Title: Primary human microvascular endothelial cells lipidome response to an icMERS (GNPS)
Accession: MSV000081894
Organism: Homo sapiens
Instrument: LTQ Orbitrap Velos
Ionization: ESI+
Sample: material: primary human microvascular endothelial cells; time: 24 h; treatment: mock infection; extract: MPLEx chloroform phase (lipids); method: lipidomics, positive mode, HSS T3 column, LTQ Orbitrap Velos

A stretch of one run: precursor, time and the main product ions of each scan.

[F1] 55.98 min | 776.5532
Mass | Relative intensity
---: | ---:
387.327 | 39.6
390.271 | 100.0
391.232 | 5.8
591.568 | 4.8
635.554 | 27.9
758.592 | 14.5

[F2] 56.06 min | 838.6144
Mass | Relative intensity
---: | ---:
184.049 | 55.8
185.062 | 12.8
186.100 | 4.0
653.578 | 100.0

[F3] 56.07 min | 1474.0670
Mass | Relative intensity
---: | ---:
361.719 | 10.3
387.308 | 13.8
390.463 | 22.2
446.025 | 19.3
476.280 | 11.4
613.627 | 9.8
706.852 | 29.0
716.692 | 100.0
723.978 | 6.0
725.681 | 24.0
730.711 | 18.0
732.795 | 12.1
748.598 | 8.7
750.736 | 12.9
751.656 | 21.0
752.769 | 18.6
760.674 | 52.8
770.020 | 7.4
770.769 | 14.8
943.770 | 4.8
951.751 | 5.0
1137.942 | 21.6
1406.062 | 8.5

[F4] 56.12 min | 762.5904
Mass | Relative intensity
---: | ---:
184.059 | 100.0
185.078 | 27.6
186.077 | 10.5

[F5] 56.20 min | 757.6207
Mass | Relative intensity
---: | ---:
184.046 | 100.0
616.615 | 42.7
698.541 | 6.3
739.692 | 14.3

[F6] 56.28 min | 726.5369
Mass | Relative intensity
---: | ---:
337.300 | 4.8
361.302 | 8.5
362.311 | 15.5
363.326 | 9.0
364.321 | 38.8
365.267 | 42.8
366.243 | 20.1
390.291 | 22.8
585.568 | 100.0
707.621 | 6.3
708.585 | 16.4

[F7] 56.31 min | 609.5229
Mass | Relative intensity
---: | ---:
147.115 | 5.5
159.130 | 5.9
161.182 | 7.9
171.097 | 8.6
175.228 | 7.3
187.166 | 6.5
189.244 | 6.8
199.220 | 8.1
201.208 | 11.0
203.177 | 13.4
205.202 | 5.5
213.141 | 9.5
227.127 | 6.2
267.318 | 10.3
269.251 | 29.0
271.173 | 6.1
279.280 | 97.7
285.286 | 20.5
287.270 | 20.1
293.222 | 6.5
303.348 | 6.8
305.348 | 77.6
313.303 | 7.9
355.063 | 19.1
497.388 | 7.3
517.538 | 24.8
535.569 | 17.5
551.614 | 11.8
552.546 | 8.1
553.429 | 60.5
554.561 | 6.7
573.680 | 11.5
574.774 | 7.8
590.813 | 14.3
591.646 | 100.0
592.603 | 47.4

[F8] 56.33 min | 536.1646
Mass | Relative intensity
---: | ---:
147.066 | 11.0
149.045 | 57.1
167.055 | 9.1
221.085 | 13.8
223.064 | 11.0
239.095 | 5.9
281.051 | 100.0
299.062 | 89.4
326.966 | 10.7
341.018 | 14.8
344.977 | 22.1
359.029 | 14.4
415.037 | 55.6

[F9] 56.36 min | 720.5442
Mass | Relative intensity
---: | ---:
184.073 | 100.0
185.077 | 10.7
186.078 | 4.3
579.526 | 24.0

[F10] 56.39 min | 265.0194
Mass | Relative intensity
---: | ---:
247.243 | 1.4
265.020 | 100.0

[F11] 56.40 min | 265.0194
Mass | Relative intensity
---: | ---:
113.097 | 4.6
121.135 | 6.4
195.252 | 4.3
205.220 | 7.2
206.248 | 9.7
219.212 | 8.2
223.139 | 6.2
246.294 | 9.1
247.300 | 100.0

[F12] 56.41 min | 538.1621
Mass | Relative intensity
---: | ---:
147.066 | 16.9
149.045 | 93.0
150.044 | 13.0
151.042 | 26.0
167.056 | 14.4
221.085 | 19.9
222.085 | 4.6
223.066 | 14.2
225.059 | 7.8
239.095 | 7.8
281.051 | 82.1
282.052 | 42.8
283.048 | 99.1
299.062 | 76.9
300.062 | 33.3
301.059 | 92.2
326.963 | 6.2
327.967 | 5.3
328.964 | 12.2
341.017 | 8.7
342.019 | 5.5
343.016 | 18.6
344.977 | 11.4
345.976 | 10.5
346.974 | 27.5
357.070 | 5.8
359.026 | 5.9
360.028 | 4.5
361.026 | 19.1
415.037 | 14.9
416.037 | 15.2
417.035 | 100.0
505.106 | 5.7

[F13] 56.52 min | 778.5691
Mass | Relative intensity
---: | ---:
387.338 | 11.4
388.352 | 19.0
389.386 | 13.3
390.335 | 36.0
391.316 | 45.1
392.288 | 24.3
637.644 | 100.0
759.707 | 4.1
760.674 | 15.0

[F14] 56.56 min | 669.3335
Mass | Relative intensity
---: | ---:
277.283 | 9.8
295.252 | 90.7
339.991 | 32.9
613.422 | 4.3
650.986 | 8.5
652.177 | 100.0

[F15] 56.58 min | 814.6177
Mass | Relative intensity
---: | ---:
125.000 | 4.6
184.074 | 100.0
185.077 | 22.2
186.078 | 10.4

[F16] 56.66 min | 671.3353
Mass | Relative intensity
---: | ---:
278.342 | 4.6
295.216 | 61.0
296.295 | 27.5
297.302 | 41.5
340.073 | 15.4
341.086 | 9.6
341.970 | 19.1
652.642 | 5.4
653.705 | 34.0
654.348 | 100.0

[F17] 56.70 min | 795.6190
Mass | Relative intensity
---: | ---:
184.050 | 100.0
185.032 | 6.6
653.675 | 5.9
654.682 | 21.9
655.626 | 68.1
737.586 | 11.4

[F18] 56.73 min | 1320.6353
Mass | Relative intensity
---: | ---:
610.693 | 10.8
611.748 | 6.3
612.805 | 16.1
628.571 | 5.8
629.703 | 29.6
630.729 | 27.8
631.773 | 5.1
782.858 | 5.0
810.695 | 100.0
811.725 | 33.6
832.854 | 5.7
953.739 | 11.9
954.872 | 18.3
955.908 | 19.6
1114.980 | 6.5
1116.927 | 38.0
1117.959 | 19.3
1157.837 | 4.5

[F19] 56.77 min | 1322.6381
Mass | Relative intensity
---: | ---:
346.744 | 8.9
504.498 | 7.5
545.497 | 11.5
612.680 | 6.7
631.378 | 11.9
732.582 | 11.2
760.522 | 6.3
770.802 | 30.7
772.022 | 26.2
782.881 | 11.1
783.921 | 18.2
786.579 | 16.8
787.962 | 11.6
788.850 | 9.4
795.775 | 10.2
810.775 | 45.9
811.829 | 68.7
812.774 | 100.0
813.836 | 14.6
836.589 | 16.6
844.830 | 6.5
954.135 | 16.3
955.093 | 19.4
958.045 | 7.4
1027.018 | 16.0
1037.247 | 10.2
1117.050 | 11.1
1117.836 | 9.7
1119.330 | 12.1
1142.039 | 16.3
1167.109 | 22.7
1186.042 | 7.8
1213.670 | 32.8
1225.276 | 4.9
1277.186 | 4.8
1293.277 | 27.1

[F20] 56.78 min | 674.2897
Mass | Relative intensity
---: | ---:
281.285 | 4.4
309.298 | 5.8
311.321 | 28.8
364.309 | 93.9
390.378 | 5.4
475.498 | 4.6
503.537 | 4.0
527.626 | 4.9
587.783 | 4.5
595.590 | 4.5
618.601 | 5.8
627.786 | 5.7
646.674 | 6.3
655.754 | 50.5
656.723 | 100.0
657.580 | 32.7

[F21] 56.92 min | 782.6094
Mass | Relative intensity
---: | ---:
184.032 | 100.0
599.566 | 11.0
627.584 | 4.1
640.942 | 5.2
641.582 | 68.2
705.599 | 7.5
706.629 | 7.7
723.528 | 55.4

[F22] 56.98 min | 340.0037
Mass | Relative intensity
---: | ---:
91.008 | 9.3
105.024 | 6.9
121.019 | 7.6
130.992 | 100.0
196.983 | 15.0
218.986 | 4.8
230.021 | 7.6
276.043 | 73.3
340.005 | 67.6

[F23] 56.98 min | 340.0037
Mass | Relative intensity
---: | ---:
104.092 | 17.2
131.138 | 8.1
218.947 | 23.5
225.233 | 5.9
263.138 | 25.0
265.334 | 15.0
266.213 | 4.9
270.323 | 4.3
276.122 | 100.0
284.299 | 6.2
321.315 | 6.9
322.386 | 52.6
323.309 | 13.5

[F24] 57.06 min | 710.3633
Mass | Relative intensity
---: | ---:
95.086 | 5.5
199.133 | 13.0
227.163 | 6.2
264.271 | 6.3
266.284 | 100.0
267.288 | 71.6
268.296 | 5.5
283.263 | 52.4
297.279 | 26.6
311.295 | 11.9
703.378 | 4.2

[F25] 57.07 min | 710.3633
Mass | Relative intensity
---: | ---:
199.220 | 15.4
227.224 | 18.8
243.227 | 9.3
266.285 | 69.4
267.322 | 72.6
283.292 | 100.0
297.288 | 33.4
353.901 | 7.4
437.478 | 13.0
439.425 | 7.2
494.759 | 11.3
523.550 | 14.2
524.619 | 9.6
530.629 | 10.3
533.628 | 15.0
553.514 | 16.5
557.650 | 10.8
571.896 | 7.0
585.648 | 15.1
593.662 | 8.7
598.573 | 11.8
623.905 | 12.1
647.746 | 9.6
648.783 | 7.7
653.062 | 29.8
653.737 | 43.9
654.619 | 81.2
659.719 | 19.0
666.899 | 14.2
667.550 | 33.0
673.707 | 7.6
675.706 | 17.8
678.823 | 8.5
691.769 | 43.0
692.743 | 78.0
693.488 | 36.2

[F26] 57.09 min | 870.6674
Mass | Relative intensity
---: | ---:
184.046 | 31.2
684.745 | 5.2
685.692 | 100.0
729.619 | 17.9
811.721 | 7.3
812.722 | 50.1
852.946 | 5.6

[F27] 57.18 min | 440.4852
Mass | Relative intensity
---: | ---:
212.242 | 22.7
296.356 | 24.9
298.330 | 14.0
328.394 | 4.0
338.410 | 4.7
422.513 | 100.0
423.479 | 5.5

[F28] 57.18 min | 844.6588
Mass | Relative intensity
---: | ---:
184.074 | 100.0
281.248 | 90.4
309.279 | 93.3
659.596 | 16.1

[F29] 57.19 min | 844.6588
Mass | Relative intensity
---: | ---:
281.239 | 10.6
309.276 | 14.4
659.640 | 100.0
703.637 | 14.0
786.681 | 4.8

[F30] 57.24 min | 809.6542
Mass | Relative intensity
---: | ---:
184.042 | 100.0
749.593 | 20.7
750.654 | 17.7
791.754 | 10.1
